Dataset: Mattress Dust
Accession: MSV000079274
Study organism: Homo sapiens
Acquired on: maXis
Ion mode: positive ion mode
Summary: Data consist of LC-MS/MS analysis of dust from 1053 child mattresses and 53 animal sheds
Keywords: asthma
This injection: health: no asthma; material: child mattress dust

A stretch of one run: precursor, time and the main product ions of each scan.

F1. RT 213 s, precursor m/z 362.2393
abundant: [362.2388]
low abundance: [199.1322]

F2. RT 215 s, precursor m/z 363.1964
abundant: [363.1958]
low abundance: [245.1361 / 287.0570 / 199.1287 / 325.0006 / 343.0019 / 172.0063]

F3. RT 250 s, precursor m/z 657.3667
abundant: [657.3675]
low abundance: [133.0853]

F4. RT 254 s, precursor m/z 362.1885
abundant: [362.1866]
less abundant: [233.0675 / 245.0618 / 209.0461 / 227.0588]

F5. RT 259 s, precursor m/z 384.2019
abundant: [384.2014]
low abundance: [174.0728]

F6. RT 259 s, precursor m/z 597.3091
abundant: [597.3075]
low abundance: [287.0511 / 551.3178]

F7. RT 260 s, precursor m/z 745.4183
abundant: [745.4179]
low abundance: [745.5354]

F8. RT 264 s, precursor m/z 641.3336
abundant: [641.3323]

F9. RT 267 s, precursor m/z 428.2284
abundant: [428.2284]
low abundance: [133.0869]

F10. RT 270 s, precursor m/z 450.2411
abundant: [450.2412]
low abundance: [166.0879 / 133.0866]

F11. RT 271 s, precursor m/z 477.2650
abundant: [477.2637]
less abundant: [435.2207]
low abundance: [458.2161]

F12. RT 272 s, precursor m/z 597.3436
abundant: [597.3437]
low abundance: [319.1121]

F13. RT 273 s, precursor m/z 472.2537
abundant: [472.2535]
low abundance: [469.2498 / 469.7430 / 435.2285 / 144.0755 / 133.0863 / 447.2340]

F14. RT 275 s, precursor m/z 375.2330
abundant: [375.2327]
less abundant: [153.0551]
low abundance: [373.2121 / 151.0374]

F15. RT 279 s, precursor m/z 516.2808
abundant: [516.2792]
low abundance: [177.1127 / 513.7700 / 514.7726 / 166.0902 / 133.0851 / 133.0650 / 221.1347]

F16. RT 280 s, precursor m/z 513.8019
abundant: [133.0820 / 177.1134 / 111.0432]

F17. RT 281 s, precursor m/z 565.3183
abundant: [565.3178]
low abundance: [523.2697 / 524.2671]

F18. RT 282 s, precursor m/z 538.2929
abundant: [538.2934]
low abundance: [535.7853 / 133.0860]

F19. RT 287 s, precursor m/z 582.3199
abundant: [582.3213]
low abundance: [483.1436 / 579.3158 / 133.0835 / 144.0723 / 579.8098 / 166.0834]

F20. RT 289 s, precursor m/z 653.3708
abundant: [653.3722]
low abundance: [611.3195]

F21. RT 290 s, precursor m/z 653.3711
abundant: [653.3713]
low abundance: [611.3320]

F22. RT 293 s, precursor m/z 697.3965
abundant: [697.3969]
low abundance: [655.3489]

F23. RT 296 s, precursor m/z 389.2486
abundant: [389.2489]
low abundance: [387.1930 / 217.0148 / 161.0575 / 98.9786]

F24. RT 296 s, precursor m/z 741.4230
abundant: [741.4241]
low abundance: [133.0860]

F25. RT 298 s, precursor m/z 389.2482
abundant: [389.2477]
low abundance: [149.0238 / 170.9958 / 105.0721 / 179.0679 / 158.9938 / 213.0047 / 182.9932 / 98.9753 / 387.2035 / 243.0090 / 133.0615 / 194.9956]

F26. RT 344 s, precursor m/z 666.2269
abundant: [567.1665 / 161.0582]
less abundant: [133.0645 / 405.1495]
low abundance: [568.1703 / 281.0994 / 105.0707 / 523.1483 / 481.1378 / 179.0684 / 162.0610 / 303.0815 / 151.0736 / 507.1431 / 321.0918 / 397.0764 / 277.0338 / 287.0701 / 134.0675 / 305.0927 / 221.0771 / 163.0668 / 337.0551 / 447.1219 / 285.0573 / 282.1048 / 421.0782 / 169.0479]

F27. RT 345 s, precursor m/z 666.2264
abundant: [567.1665 / 161.0575]
less abundant: [133.0637 / 405.1467 / 105.0699]
low abundance: [568.1678 / 162.0614 / 507.1422 / 281.0989 / 287.0701 / 303.0792 / 321.0901 / 523.1428 / 151.0740 / 179.0673 / 285.0536 / 379.0681 / 277.0399 / 406.1518 / 305.0899 / 282.1046 / 481.1333 / 203.0663 / 261.0193 / 319.0453 / 303.0331 / 295.0427 / 152.0777]

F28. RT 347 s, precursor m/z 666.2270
abundant: [567.1661 / 161.0584]
less abundant: [568.1689 / 133.0632 / 507.1430 / 405.1482 / 105.0711]
low abundance: [281.0989 / 151.0734 / 162.0600 / 523.1428 / 287.0703 / 179.0672 / 303.0801 / 282.0990 / 134.0668 / 319.0530]

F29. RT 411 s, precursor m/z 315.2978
abundant: [254.2446]
less abundant: [255.2482]
low abundance: [298.2709 / 299.2782 / 256.2530]

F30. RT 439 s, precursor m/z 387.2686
abundant: [387.2692]
low abundance: [154.9319 / 254.2473 / 136.9209 / 305.1053]
